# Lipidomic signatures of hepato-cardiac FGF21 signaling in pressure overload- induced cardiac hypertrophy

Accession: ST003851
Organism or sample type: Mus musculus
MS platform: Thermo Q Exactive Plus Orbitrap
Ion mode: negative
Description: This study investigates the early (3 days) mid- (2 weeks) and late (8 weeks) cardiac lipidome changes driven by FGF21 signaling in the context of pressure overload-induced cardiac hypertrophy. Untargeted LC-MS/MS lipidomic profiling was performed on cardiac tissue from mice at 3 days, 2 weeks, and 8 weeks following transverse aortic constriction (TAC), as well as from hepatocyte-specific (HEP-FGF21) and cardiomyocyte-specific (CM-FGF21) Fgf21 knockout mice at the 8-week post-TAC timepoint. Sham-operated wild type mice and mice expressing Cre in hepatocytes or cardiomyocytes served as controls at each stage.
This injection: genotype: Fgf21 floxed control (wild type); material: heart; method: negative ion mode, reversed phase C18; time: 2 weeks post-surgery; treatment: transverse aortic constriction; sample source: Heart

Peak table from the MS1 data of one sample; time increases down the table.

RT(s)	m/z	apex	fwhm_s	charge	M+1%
634	152.9955	8.6e4	6	-	-
634	399.0103	7.7e4	23	-	-
634	267.0099	7.4e4	11	-	-
634	841.4735	6.7e4	10	-	-
635	475.0222	6.8e4	106	-	-
635	617.0256	7.3e4	34	-	-
635	365.0061	6.9e4	6	-	-
636	581.5270	3.4e5	83	-	-
636	693.0384	6.6e4	13	-	-
637	840.4708	1.8e5	10	-	-
637	187.9408	9.2e4	13	-	-
637	587.0358	7.3e4	41	-	-
637	679.0592	7.0e4	30	-	-
637	549.0380	6.8e4	43	-	-
637	235.0030	6.7e4	11	-	-
638	593.0437	1.1e5	7	-	-
638	535.0220	7.8e4	21	-	-
638	507.0285	7.2e4	71	-	-
638	174.9977	6.7e4	32	-	-
638	629.0448	6.5e4	8	-	-
638	710.5042	2.9e5	9	1	53
638	613.5167	9.7e4	13	-	-
638	523.0229	8.1e4	23	-	-
638	391.0027	7.4e4	6	-	-
638	753.5547	7.2e4	10	-	-
638	649.0333	7.1e4	11	-	-
639	922.4762	3.2e5	16	-	-
639	773.8410	1.2e5	7	-	-
639	212.9973	8.7e4	3	-	-
639	639.0292	7.5e4	43	-	-
640	850.4689	2.0e5	14	-	-
640	914.4367	9.1e4	11	-	-
640	878.4782	1.4e5	7	-	-
640	775.2531	1.1e5	10	1	53
640	922.4382	8.1e4	11	-	-
640	581.0440	7.5e4	8	-	-
640	171.0188	7.2e4	78	-	-
640	202.9965	7.0e4	9	-	-
640	637.0501	6.6e4	12	-	-
641	868.4816	1.1e5	11	-	-
641	619.0420	8.1e4	52	-	-
641	775.2601	7.8e4	6	1	73
641	607.0419	6.9e4	9	-	-
641	473.0266	7.9e4	11	-	-
642	920.4361	1.4e5	11	1	61
642	851.4729	1.2e5	15	-	-
642	593.0263	8.9e4	18	-	-
642	567.0284	8.9e4	155	-	-
643	842.5328	2.0e5	16	-	-
643	917.4362	9.6e4	16	-	-
643	893.4445	7.4e4	14	-	-
643	585.5301	6.7e4	7	-	-
643	901.4895	2.1e5	8	-	-
643	880.4808	9.6e4	8	-	-
643	419.2575	8.1e4	23	-	-
644	918.4363	1.4e5	11	1	81
644	605.0439	6.7e4	25	-	-
644	439.0031	6.6e4	11	-	-
645	584.5265	1.4e5	10	-	-
645	843.5356	1.3e5	15	-	-
645	256.9063	7.3e4	6	-	-
645	431.0163	8.6e4	21	-	-
645	477.0379	7.6e4	26	-	-
645	597.0556	6.7e4	42	-	-
645	659.0363	6.6e4	40	-	-
646	900.4869	3.5e5	8	-	-
646	445.0322	7.8e4	76	-	-
646	569.0243	7.7e4	279	-	-
646	531.0100	7.0e4	18	-	-
647	1245.7066	1.5e5	8	1	106
647	925.4788	1.4e5	14	-	-
647	902.4905	8.6e4	7	-	-
647	461.0436	7.7e4	49	-	-
647	391.2265	7.0e4	16	-	-
647	628.5528	1.6e5	9	1	53
648	1131.7307	1.2e5	10	1	91
648	262.9952	9.7e4	145	-	-
648	173.0020	7.1e4	21	-	-
649	297.1629	8.9e4	17	-	-
649	949.4900	7.7e4	8	1	72
649	539.0351	7.5e4	163	-	-
650	212.9971	7.0e4	4	-	-
650	473.2832	1.2e5	50	-	-
650	952.4872	1.1e5	10	-	-
650	245.0041	9.1e4	11	-	-
651	913.4455	8.2e4	8	-	-
651	230.9880	6.7e4	7	-	-
652	266.9900	7.0e4	60	-	-
653	834.5310	7.1e4	32	-	-
653	955.4903	7.0e4	9	-	-
653	335.0143	6.8e4	27	-	-
654	872.5438	8.2e4	9	-	-
654	267.0065	8.1e4	151	-	-
654	190.9928	6.6e4	51	-	-
654	212.9974	9.7e4	10	-	-
654	214.9931	9.7e4	174	-	-
654	187.9773	7.4e4	9	-	-
654	541.0311	7.3e4	49	-	-
654	287.0126	7.2e4	155	-	-
656	230.9882	7.1e4	5	-	-
656	1235.8011	1.4e5	10	1	68
656	238.9947	7.6e4	49	-	-
657	152.9957	1.0e5	26	-	-
658	298.9964	7.1e4	169	-	-
658	222.8839	1.1e5	17	-	-
659	397.0113	6.8e4	58	-	-
660	351.0091	1.3e5	165	-	-
660	230.9883	7.9e4	6	-	-
660	363.0096	7.5e4	151	-	-
661	804.5778	1.5e5	20	-	-
662	704.5252	9.8e4	10	1	45
663	301.0120	6.9e4	55	-	-
663	850.5620	9.3e4	36	-	-
663	789.5667	7.0e4	14	-	-
665	199.8503	3.2e5	18	-	-
665	287.9041	1.7e5	20	1	24
665	301.9561	1.5e5	26	-	-
665	401.8814	1.3e5	15	-	-
665	212.9974	9.4e4	5	-	-
665	180.9725	7.6e4	26	-	-
665	341.8581	1.9e5	22	-	-
665	219.8323	8.8e4	20	-	-
666	259.9012	2.4e5	30	-	-
666	332.8275	1.8e5	17	-	-
666	256.9065	1.1e5	21	-	-
666	314.8612	9.6e4	20	-	-
666	343.8536	8.2e4	18	-	-
666	230.9882	8.0e4	10	-	-
667	243.9530	9.8e4	26	-	-
667	216.8456	8.9e4	19	-	-
667	320.9983	8.2e4	137	-	-
667	307.0025	7.6e4	143	-	-
668	202.8565	1.6e5	21	-	-
668	359.8464	1.3e5	17	-	-
668	229.8613	9.4e4	20	-	-
668	198.8637	3.3e5	23	-	-
668	906.6252	3.3e5	17	-	-
668	762.5462	1.3e5	15	1	47
668	805.5811	7.7e4	18	-	-
669	622.5427	3.0e5	10	1	40
669	814.5984	2.8e5	17	-	-
669	736.5206	1.4e5	10	1	55
670	803.6298	3.4e5	12	1	47
670	876.4874	1.2e5	13	1	51
671	925.4917	2.2e5	12	1	63
671	907.6285	1.9e5	17	-	-
671	274.9961	6.6e4	149	-	-
673	815.6020	1.4e5	14	-	-
675	840.6137	3.4e5	17	1	47
675	453.0184	8.0e4	145	-	-
675	161.9124	6.8e4	48	-	-
675	279.0066	6.8e4	40	-	-
675	802.5785	7.5e4	18	-	-
675	193.0861	6.9e4	51	-	-
676	220.8869	1.8e5	10	-	-
677	230.9882	8.9e4	9	-	-
677	332.9986	8.2e4	65	-	-
678	940.4870	2.3e5	13	-	-
678	860.5438	1.4e5	14	1	65
678	483.0089	8.5e4	232	-	-
678	216.9924	7.1e4	79	-	-
679	245.0043	9.0e4	54	-	-
679	849.4587	1.5e5	14	-	-
679	283.0013	1.2e5	87	-	-
679	1089.4163	7.4e4	13	1	95
679	481.3330	6.6e4	46	-	-
680	931.4565	1.2e5	12	1	48
680	295.0015	7.4e4	147	-	-
680	860.5822	6.8e4	15	-	-
681	800.4550	1.4e5	9	1	58
681	157.8997	8.0e4	13	-	-
681	219.0045	6.8e4	152	-	-
682	868.4815	1.0e5	10	1	66
682	230.9877	8.1e4	3	-	-
682	212.9102	3.4e5	44	-	-
683	917.4855	1.6e5	12	-	-
683	332.8274	6.8e4	7	-	-
685	736.5722	2.7e5	10	1	58
685	730.5405	2.3e5	23	1	45
685	746.5510	1.8e5	13	1	60
685	866.6294	1.2e5	19	1	58
685	918.4882	8.8e4	13	-	-
685	230.9880	7.7e4	5	-	-
686	527.0153	7.1e4	50	-	-
687	693.0381	6.6e4	72	-	-
689	818.5334	1.1e5	11	-	-
691	889.4458	1.3e5	7	1	44
691	433.0121	1.0e5	191	-	-
692	898.4764	2.1e5	11	-	-
692	183.0065	6.8e4	151	-	-
693	230.9882	8.7e4	11	-	-
693	857.6116	2.1e5	15	1	30
694	852.4762	2.5e5	9	-	-
694	932.6399	1.0e5	16	-	-
695	820.6194	9.7e4	14	1	61
695	848.4760	7.4e4	9	-	-
696	917.6073	2.8e5	13	-	-
696	743.6124	2.2e5	13	-	-
696	954.5617	6.6e4	14	-	-
696	919.6127	6.6e4	13	-	-
697	775.5139	9.3e4	11	-	-
697	619.0217	7.5e4	156	-	-
698	880.4815	2.9e5	9	1	64
698	952.5596	2.9e5	16	1	65
698	743.5981	2.3e5	13	1	45
698	918.6102	1.9e5	12	-	-
698	871.6165	1.4e5	15	1	52
698	793.6003	1.1e5	14	-	-
698	757.5591	8.6e4	20	-	-
698	431.0164	7.8e4	37	-	-
699	951.5602	1.7e5	15	-	-
699	187.9772	1.3e5	60	-	-
699	930.4883	1.1e5	10	1	39
699	744.6155	1.0e5	11	-	-
699	336.9936	8.0e4	80	-	-
699	429.0371	7.6e4	124	-	-
699	597.0190	7.3e4	195	-	-
699	844.5490	7.1e4	14	-	-
699	928.4869	6.9e4	9	-	-
700	924.4926	1.3e5	12	-	-
700	915.4621	7.1e4	8	-	-
700	756.5560	1.8e5	19	-	-
700	467.0339	7.4e4	116	-	-
701	929.4852	2.2e5	10	-	-
701	212.9971	9.4e4	3	-	-
701	827.6206	1.5e5	11	1	61
701	850.5618	6.8e4	32	-	-
702	611.0343	8.0e4	288	-	-
704	379.0205	7.1e4	138	-	-
705	230.9880	6.8e4	3	-	-
706	802.5778	1.4e5	14	-	-
706	817.6170	3.1e5	20	1	31
706	212.9973	8.7e4	9	-	-
706	397.0310	7.7e4	86	-	-
708	920.5707	8.2e4	13	-	-
709	212.9102	1.7e5	15	-	-
709	215.8454	8.6e4	14	-	-
709	205.0086	8.9e4	146	-	-
709	804.5785	7.4e4	32	1	48
710	955.5229	1.9e5	12	1	57
710	201.8582	1.3e5	13	-	-
710	230.9881	9.2e4	8	-	-
710	314.8611	8.0e4	15	-	-
710	245.0042	7.4e4	4	-	-
710	746.5724	7.1e4	12	-	-
710	154.9913	9.6e4	66	-	-
710	271.0013	6.9e4	139	-	-
711	258.9009	1.7e5	12	-	-
711	291.0075	1.5e5	146	-	-
711	703.5488	1.4e5	19	-	-
711	212.9973	1.0e5	22	-	-
711	954.5242	1.0e5	13	-	-
712	419.0329	1.0e5	91	-	-
712	332.8275	8.2e4	11	-	-
712	248.9992	7.3e4	136	-	-
712	794.5735	1.1e5	11	-	-
713	180.9724	8.7e4	14	-	-
713	507.0284	7.0e4	66	-	-
714	341.8580	2.7e5	21	-	-
714	343.8535	1.1e5	17	-	-
714	909.6445	1.0e5	10	-	-
714	483.0455	8.1e4	157	-	-
714	301.0120	7.8e4	105	-	-
714	245.0041	7.3e4	3	-	-
715	340.8601	1.4e5	37	-	-
716	217.0088	7.1e4	84	-	-
716	365.0248	8.2e4	157	-	-
717	215.0130	7.7e4	155	-	-
717	795.5759	7.1e4	11	-	-
719	413.0060	7.5e4	142	-	-
720	241.0103	1.6e5	147	-	-
721	230.9880	7.0e4	3	-	-
721	333.0187	1.0e5	186	-	-
721	369.0360	9.2e4	107	-	-
723	900.5961	1.4e5	34	-	-
723	485.0246	8.1e4	233	-	-
723	643.0409	7.6e4	73	-	-
723	894.6249	1.2e5	12	-	-
723	822.5808	1.2e5	29	-	-
723	615.0461	7.9e4	128	-	-
723	230.9878	7.8e4	5	-	-
723	367.0203	7.1e4	142	-	-
724	876.4772	2.5e5	12	1	34
724	980.5396	2.1e5	33	-	-
724	874.4767	1.4e5	12	-	-
724	180.9907	6.7e4	149	-	-
725	245.0042	8.9e4	10	-	-
725	305.0232	1.0e5	146	-	-
726	479.0339	9.2e4	202	-	-
726	895.6281	7.3e4	14	-	-
726	465.0181	1.0e5	206	-	-
726	207.0043	6.7e4	163	-	-
727	836.6201	1.3e5	23	-	-
727	417.0171	8.5e4	85	-	-
727	565.0488	7.8e4	216	-	-
727	769.6134	6.9e4	14	-	-
728	982.5398	2.2e5	32	-	-
728	946.5858	1.8e5	33	1	70
728	284.9970	7.6e4	98	-	-
728	647.0531	6.5e4	153	-	-
728	431.0163	6.8e4	76	-	-
728	499.0208	6.6e4	98	-	-
729	772.5881	1.9e5	23	-	-
729	427.0214	8.0e4	158	-	-
729	401.0422	7.3e4	31	-	-
730	983.5405	9.1e4	27	-	-
730	481.0300	7.1e4	111	-	-
730	230.9881	7.2e4	10	-	-
731	377.0250	7.2e4	11	-	-
731	675.0472	6.9e4	144	-	-
731	173.9251	1.3e5	68	-	-
731	773.5908	1.0e5	21	-	-
731	533.0424	9.1e4	115	-	-
731	445.0318	7.6e4	18	-	-
731	978.5749	7.0e4	15	-	-
732	764.5609	8.9e4	12	-	-
732	870.6249	8.4e4	16	-	-
732	281.0057	7.0e4	149	-	-
732	631.0413	6.7e4	24	-	-
733	981.5382	3.4e5	33	-	-
733	353.0246	8.6e4	148	-	-
733	849.5990	7.0e4	32	-	-
734	212.9973	9.5e4	8	-	-
734	255.0262	8.0e4	94	-	-
734	461.0435	6.6e4	58	-	-
735	220.8868	1.8e5	7	-	-
735	222.8838	1.1e5	7	-	-
735	901.5988	8.2e4	32	-	-
735	937.4901	7.5e4	12	1	56
735	497.0246	9.3e4	95	-	-
735	433.0485	7.0e4	111	-	-
736	257.0052	9.5e4	158	-	-
736	223.0195	7.5e4	140	-	-
737	230.9882	8.8e4	8	-	-
737	247.0198	6.8e4	59	-	-
739	323.0140	1.4e5	148	-	-
739	319.0027	9.3e4	153	-	-
739	772.5737	7.7e4	5	-	-
739	305.0033	7.2e4	36	-	-
740	627.5324	3.3e5	9	1	43
740	491.0340	6.8e4	107	-	-
740	409.0309	6.6e4	19	-	-
740	678.5298	2.6e5	10	1	37
740	944.5031	8.0e4	13	-	-
740	194.9234	7.0e4	169	-	-
740	503.0157	6.7e4	123	-	-
741	259.0011	1.7e5	147	-	-
741	321.0183	8.1e4	167	-	-
741	182.9864	7.2e4	147	-	-
742	943.5011	1.2e5	11	-	-
742	229.0089	9.4e4	165	-	-
742	212.9972	8.8e4	4	-	-
742	245.0042	8.3e4	12	-	-
743	968.5032	7.2e4	13	-	-
743	234.9997	8.9e4	157	-	-
745	844.5868	1.5e5	12	1	65
745	315.0078	7.7e4	65	-	-
745	967.5008	1.3e5	11	-	-
745	178.9767	7.9e4	80	-	-
746	188.9972	1.4e5	149	-	-
746	192.9885	1.2e5	115	-	-
746	162.9976	9.7e4	163	-	-
746	245.0042	7.6e4	7	-	-
747	335.0142	7.7e4	178	-	-
751	212.9973	9.5e4	8	-	-
751	334.8244	7.3e4	32	-	-
751	210.9161	6.7e4	35	-	-
752	245.0041	8.2e4	6	-	-
753	206.9719	1.1e5	46	-	-
753	515.0151	8.2e4	170	-	-
753	883.6280	3.3e5	17	-	-
753	314.8611	9.9e4	41	-	-
753	230.9882	8.1e4	13	-	-
753	212.9972	8.0e4	3	-	-
755	391.0022	9.4e4	67	-	-
755	224.9980	6.9e4	144	-	-
756	331.8295	7.5e4	35	-	-
757	760.5659	6.8e4	13	-	-
758	212.9971	8.1e4	5	-	-
759	908.6407	1.6e5	20	-	-
759	230.9877	8.1e4	6	-	-
759	245.0042	8.5e4	6	-	-
760	212.9972	7.2e4	4	-	-
761	802.5774	2.7e5	14	1	70
761	909.6441	9.8e4	22	-	-
762	1007.5544	8.9e4	19	-	-
762	266.9900	6.5e4	81	-	-
763	764.5612	1.1e5	18	-	-
763	215.8453	3.4e5	33	-	-
763	200.1185	1.2e5	149	-	-
763	229.8613	1.2e5	30	-	-
763	216.8455	9.9e4	32	-	-
763	243.9136	7.5e4	27	-	-
764	359.8462	1.5e5	30	-	-
764	230.9880	8.0e4	7	-	-
765	287.9039	1.7e5	28	-	-
765	358.8484	8.1e4	34	-	-
766	332.8274	2.0e5	34	-	-
766	301.9560	1.3e5	35	-	-
767	277.0109	6.7e4	37	-	-
